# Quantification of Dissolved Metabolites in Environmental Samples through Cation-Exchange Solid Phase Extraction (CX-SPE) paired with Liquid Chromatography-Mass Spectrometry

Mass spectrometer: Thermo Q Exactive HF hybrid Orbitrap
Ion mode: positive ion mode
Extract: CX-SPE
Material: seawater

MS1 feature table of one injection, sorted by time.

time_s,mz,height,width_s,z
5,128.071,9.5e4,6,-
5,121.064,8.7e4,4,-
6,119.086,1.1e5,5,-
6,88.040,9.7e4,3,-
6,226.054,8.9e4,5,-
6,447.347,8.5e4,6,-
6,109.102,8.5e4,5,-
6,118.069,4.8e4,3,-
7,108.045,1.1e5,7,-
7,227.539,7.8e4,6,-
7,113.097,5.8e4,4,-
7,279.159,3.7e4,13,-
8,136.062,1.1e5,26,-
8,76.076,1.0e5,5,-
8,128.144,9.3e4,7,-
8,436.343,8.4e4,8,-
8,124.040,3.5e4,19,-
10,394.190,7.4e4,9,-
10,533.351,5.6e4,5,-
10,381.239,5.4e4,8,-
10,316.176,5.3e4,10,-
10,449.265,4.4e4,9,-
10,256.264,4.1e4,9,-
10,121.029,2.7e4,72,-
11,336.326,5.0e4,126,-
11,212.901,2.8e4,45,-
11,179.036,2.0e4,5,-
12,364.212,2.6e4,10,-
12,317.171,2.4e4,24,-
12,245.079,2.3e4,46,-
12,61.062,2.2e4,6,-
12,334.002,2.1e4,8,-
13,282.030,8.6e4,78,-
13,398.126,6.3e4,22,-
13,277.199,5.0e4,73,-
13,252.138,5.0e4,16,-
13,358.234,4.5e4,23,-
13,394.234,4.2e4,29,-
13,371.229,3.7e4,21,-
13,461.273,3.2e4,44,-
13,295.026,2.8e4,5,-
13,192.139,2.6e4,65,-
13,247.166,2.6e4,6,-
13,280.170,2.5e4,10,-
14,89.108,9.1e4,70,-
14,75.996,4.4e4,17,-
14,90.011,4.3e4,21,-
14,94.025,3.5e4,18,-
14,136.994,2.6e4,11,-
14,227.533,2.0e4,5,-
15,191.129,2.9e4,35,-
15,302.138,2.8e4,58,-
16,91.051,9.9e4,43,-
16,329.280,3.6e4,89,-
16,432.388,2.7e4,10,-
16,416.021,2.5e4,25,-
16,170.093,2.3e4,6,-
16,166.086,2.3e4,13,-
17,138.969,9.1e4,22,-
17,136.022,8.8e4,48,-
17,80.949,5.6e4,108,-
17,78.956,3.1e4,76,-
17,198.113,2.0e4,13,-
17,136.971,6.9e4,31,-
17,246.134,2.1e4,10,-
17,299.160,1.8e4,7,-
17,193.159,1.7e4,10,-
18,119.090,1.9e4,6,-
19,61.062,2.5e4,36,-
19,177.114,2.2e4,11,-
19,137.082,2.1e4,13,-
20,213.160,2.5e4,20,-
20,110.080,1.8e4,8,-
20,613.246,1.8e4,8,-
21,166.975,7.7e4,83,-
21,108.081,4.7e4,29,-
21,323.057,4.5e4,59,-
21,155.082,1.8e4,11,-
22,214.127,4.4e4,84,-
22,211.294,3.1e4,86,-
22,131.163,2.8e4,86,-
22,106.066,2.5e4,16,-
22,318.301,2.1e4,11,-
22,310.311,2.0e4,9,-
22,288.207,1.9e4,6,-
22,115.095,1.8e4,8,-
22,370.187,1.8e4,8,-
22,77.039,1.8e4,5,-
23,288.290,5.3e4,130,-
23,156.102,2.3e4,15,-
23,120.066,1.7e4,11,-
24,120.056,2.4e4,27,-
24,255.207,2.3e4,12,-
24,119.090,1.8e4,7,-
24,384.978,1.6e4,8,-
25,397.974,5.1e4,82,-
25,615.262,4.8e4,91,-
25,113.060,2.8e4,46,-
25,158.118,2.5e4,36,-
25,335.979,2.0e4,30,-
25,410.374,1.9e4,15,-
25,244.155,1.7e4,11,-
26,449.338,4.0e4,80,-
26,130.065,3.4e4,26,-
26,198.186,2.8e4,43,-
26,403.234,2.3e4,13,-
26,136.112,2.1e4,25,-
26,246.134,2.1e4,6,-
26,226.211,1.8e4,5,-
26,114.055,1.5e4,10,-
27,126.086,3.7e4,78,-
27,149.117,2.3e4,27,-
27,115.076,1.9e4,8,-
27,242.285,1.4e4,6,-
28,158.097,4.3e4,83,-
28,298.176,2.8e4,78,-
28,340.123,1.5e4,11,-
29,396.169,3.6e4,92,-
29,410.184,2.5e4,26,-
29,316.321,1.8e4,13,-
29,283.166,1.6e4,8,-
30,144.928,3.9e4,73,-
30,101.060,2.4e4,29,-
30,151.033,2.2e4,61,-
30,91.042,2.2e4,6,-
31,95.050,2.0e4,21,-
31,421.049,1.9e4,11,-
32,467.147,4.1e4,73,-
32,381.110,2.8e4,13,-
32,215.103,2.0e4,13,-
32,416.215,2.0e4,10,-
32,140.144,1.6e4,6,-
33,256.059,6.7e4,81,-
33,315.301,2.9e4,77,-
33,505.121,2.9e4,71,-
33,432.389,1.7e4,6,-
33,381.239,1.7e4,13,-
34,193.095,5.4e4,87,-
34,308.197,2.0e4,8,-
34,230.118,1.7e4,8,-
35,182.190,1.8e4,10,-
36,82.049,2.1e4,31,-
36,310.036,1.6e4,10,-
36,163.087,1.6e4,8,-
36,177.114,2.7e4,5,-
36,101.116,2.0e4,12,-
36,67.030,1.7e4,21,-
36,218.211,1.6e4,8,-
37,244.264,2.3e4,19,-
37,100.040,1.9e4,11,-
37,121.076,1.7e4,17,-
37,286.202,1.5e4,7,-
37,240.233,1.4e4,10,-
38,164.007,4.2e4,81,-
38,422.203,1.9e4,13,-
38,354.337,1.9e4,17,-
38,344.228,1.8e4,9,-
38,392.192,1.6e4,6,-
38,140.144,1.4e4,5,-
39,246.243,4.6e4,84,-
39,371.327,1.9e4,61,-
39,227.510,1.8e4,11,-
39,126.075,1.4e4,8,-
40,150.113,2.3e4,35,-
40,141.066,2.0e4,16,-
40,280.170,1.9e4,10,-
40,89.035,1.8e4,6,-
40,101.035,1.7e4,9,-
41,445.384,5.0e4,82,-
41,398.994,1.9e4,15,-
41,124.112,1.9e4,14,-
41,329.171,1.8e4,8,-
42,258.243,2.4e4,22,-
42,416.021,2.1e4,18,-
42,167.118,2.0e4,16,-
42,130.061,1.7e4,19,-
42,244.118,1.6e4,8,-
43,167.155,1.8e4,23,-
44,245.096,2.1e4,7,-
44,138.055,1.8e4,6,-
44,281.150,1.7e4,33,-
44,114.103,1.7e4,12,-
45,156.102,2.5e4,22,-
45,164.136,1.7e4,16,-
46,381.110,2.1e4,20,-
46,119.090,1.5e4,6,-
47,162.009,9.4e4,82,-
47,135.102,4.2e4,43,-
47,240.142,2.3e4,25,-
47,256.264,2.2e4,7,-
48,413.988,9.3e4,77,-
48,353.936,8.4e4,80,-
48,179.064,2.7e4,73,-
48,239.149,2.7e4,77,-
48,227.184,2.6e4,40,-
48,261.160,2.0e4,25,-
48,228.215,1.7e4,14,-
48,297.192,1.5e4,6,-
49,590.064,3.4e4,70,-
49,358.163,1.9e4,7,-
49,352.260,1.7e4,11,-
49,312.041,1.4e4,10,-
50,420.121,8.8e4,75,-
50,302.244,4.8e4,80,-
50,370.234,2.1e4,33,-
50,198.113,1.8e4,11,-
51,504.124,2.4e4,13,-
51,416.215,2.2e4,22,-
51,217.107,2.1e4,56,-
51,158.081,1.9e4,34,-
51,308.197,1.8e4,16,-
52,166.087,2.1e4,32,-
52,286.202,1.6e4,14,-
53,120.056,5.4e4,16,-
53,134.097,4.6e4,17,-
53,120.081,4.0e4,20,-
53,275.278,3.6e4,93,-
53,97.051,3.5e4,8,-
53,108.045,3.3e4,23,-
53,70.041,3.1e4,14,-
53,108.056,3.0e4,35,-
53,192.175,2.8e4,15,-
53,106.066,2.7e4,22,-
53,140.144,2.7e4,20,-
53,91.042,2.2e4,50,-
53,147.092,2.0e4,6,-
53,246.134,1.9e4,8,-
53,392.192,1.8e4,10,-
53,422.202,1.6e4,11,-
53,112.062,1.0e5,14,-
53,96.056,9.1e4,13,-
53,107.061,5.7e4,86,-
53,144.081,4.6e4,18,-
53,126.078,4.3e4,58,-
53,145.076,3.3e4,55,-
53,148.112,3.2e4,66,-
53,85.052,2.6e4,7,-
53,150.128,2.3e4,10,-
53,105.070,2.3e4,12,-
53,227.501,1.9e4,12,-
53,182.190,1.8e4,16,-
53,113.046,1.8e4,14,-
53,289.249,1.7e4,8,-
54,292.036,1.1e5,108,-
54,411.261,3.5e4,77,-
54,340.123,2.8e4,26,-
54,369.101,2.7e4,24,-
54,191.129,2.0e4,10,-
54,100.040,1.5e4,12,-
54,163.087,1.5e4,7,-
55,164.107,2.5e4,43,-
55,410.374,1.9e4,11,-
55,332.186,1.5e4,9,-
56,135.067,2.0e4,29,-
56,217.089,1.9e4,18,-
56,717.127,1.8e4,7,-
57,127.062,2.3e4,11,-
57,421.233,2.2e4,27,-
57,613.246,2.2e4,38,-
57,132.056,2.0e4,52,-
57,102.075,1.9e4,7,-
57,155.118,1.5e4,7,-
57,135.044,1.5e4,10,-
58,93.035,3.1e4,82,-
58,162.103,2.9e4,81,-
58,512.504,2.9e4,80,-
58,89.060,2.6e4,53,-
58,294.134,2.4e4,17,-
58,137.071,2.4e4,57,-
58,251.055,2.4e4,57,-
58,245.096,2.2e4,21,-
58,95.050,2.2e4,15,-
58,382.201,2.1e4,28,-
58,156.138,2.0e4,17,-
58,96.058,2.0e4,37,-
58,244.118,2.0e4,12,-
58,131.082,1.8e4,8,-
58,245.113,1.6e4,8,-
59,236.082,3.3e4,81,-
59,249.124,3.0e4,82,-
59,216.095,2.5e4,43,-
59,371.229,2.5e4,13,-
59,163.123,2.2e4,9,-
59,82.053,2.1e4,19,-
60,475.298,2.9e4,79,-
60,105.074,2.5e4,11,-
60,75.094,1.7e4,6,-
61,141.066,2.2e4,31,-
61,180.113,2.2e4,29,-
61,288.144,2.0e4,41,-
61,695.146,1.7e4,8,-
61,230.118,1.6e4,8,-
62,220.170,2.3e4,47,-
62,121.076,2.2e4,20,-
62,193.159,1.7e4,8,-
64,299.161,1.5e4,5,-
64,127.050,1.5e4,13,-
65,170.027,2.6e4,19,-
65,422.202,1.7e4,8,-
65,111.075,1.6e4,8,-
66,212.901,3.0e4,21,-
66,156.102,2.1e4,8,-
66,358.163,2.0e4,9,-
66,119.086,1.7e4,20,-
68,208.170,2.6e4,80,-
68,191.129,1.8e4,12,-
68,550.710,1.7e4,9,-
69,474.144,3.0e4,44,-
69,453.190,1.7e4,4,-
69,124.112,1.6e4,9,-
70,312.276,4.8e4,82,-
70,314.018,2.7e4,60,-
70,493.327,2.3e4,17,-
70,101.060,1.9e4,26,-
70,130.065,1.9e4,22,-
70,421.049,1.8e4,17,-
70,130.061,1.6e4,16,-
71,398.265,2.4e4,17,-
71,234.186,2.1e4,39,-
71,504.125,2.0e4,9,-
71,226.211,2.0e4,43,-
71,95.050,1.8e4,12,-
71,145.986,1.8e4,31,-
71,406.223,1.6e4,6,-
72,252.049,2.6e4,79,-
72,215.103,2.5e4,39,-
72,406.057,2.2e4,73,-
72,227.487,2.2e4,8,-
72,143.118,2.1e4,19,-
72,308.197,2.1e4,17,-
72,67.030,2.1e4,25,-
72,152.118,2.0e4,12,-
72,416.021,2.0e4,8,-
72,228.215,2.0e4,9,-
72,184.170,1.8e4,18,-
72,717.128,1.8e4,8,-
72,141.139,1.7e4,9,-
72,335.978,1.6e4,12,-
73,407.050,3.4e4,87,-
73,213.160,2.6e4,47,-
73,314.180,2.6e4,42,-
73,372.961,2.6e4,73,-
73,354.337,1.9e4,26,-
73,149.060,1.9e4,8,-
74,458.025,4.3e4,71,-
74,126.077,3.4e4,5,-
74,461.139,3.3e4,72,-
74,366.211,2.7e4,75,-
74,73.085,1.8e4,7,-
74,94.053,1.7e4,22,-
74,283.166,1.5e4,8,-
74,150.128,1.5e4,12,-
74,294.134,1.4e4,12,-
75,369.135,1.5e4,16,-
76,227.139,3.3e4,86,-
76,150.113,2.3e4,23,-
76,352.321,2.0e4,45,-
76,695.145,1.8e4,11,-
76,289.176,1.5e4,6,-
77,179.036,2.0e4,8,-
77,281.150,1.9e4,16,-
77,299.161,1.9e4,18,-
77,388.197,1.7e4,7,-
77,421.174,1.7e4,9,-
77,241.003,1.7e4,8,-
77,182.118,1.5e4,12,-
78,431.014,8.7e4,75,-
78,438.180,3.3e4,84,-
78,289.249,1.7e4,11,-
79,294.033,3.9e4,96,-
79,229.119,3.5e4,81,-
79,258.243,1.7e4,15,-
79,406.189,1.6e4,8,-
80,313.997,4.8e4,77,-
80,381.110,2.5e4,17,-
80,245.096,1.8e4,5,-
80,314.018,1.7e4,6,-
80,156.138,1.4e4,8,-
81,663.454,3.4e4,34,-
81,708.512,2.7e4,24,-
81,524.217,1.9e4,8,-
81,158.081,1.9e4,9,-
82,294.952,5.6e4,87,-
82,370.963,5.4e4,77,-
82,302.306,4.0e4,88,-
82,578.275,3.7e4,84,-
82,371.229,1.7e4,7,-
83,721.508,9.1e4,14,1
83,554.176,7.2e4,7,1
83,628.195,7.1e4,7,1
83,702.214,4.9e4,6,1
83,776.232,4.3e4,4,1
83,684.203,4.0e4,8,-
83,371.103,3.7e4,7,-
83,480.158,3.7e4,5,-
83,532.440,2.7e4,9,-
83,391.190,2.5e4,79,-
83,179.118,2.5e4,23,-
83,318.301,2.3e4,15,-
83,410.374,2.1e4,23,-
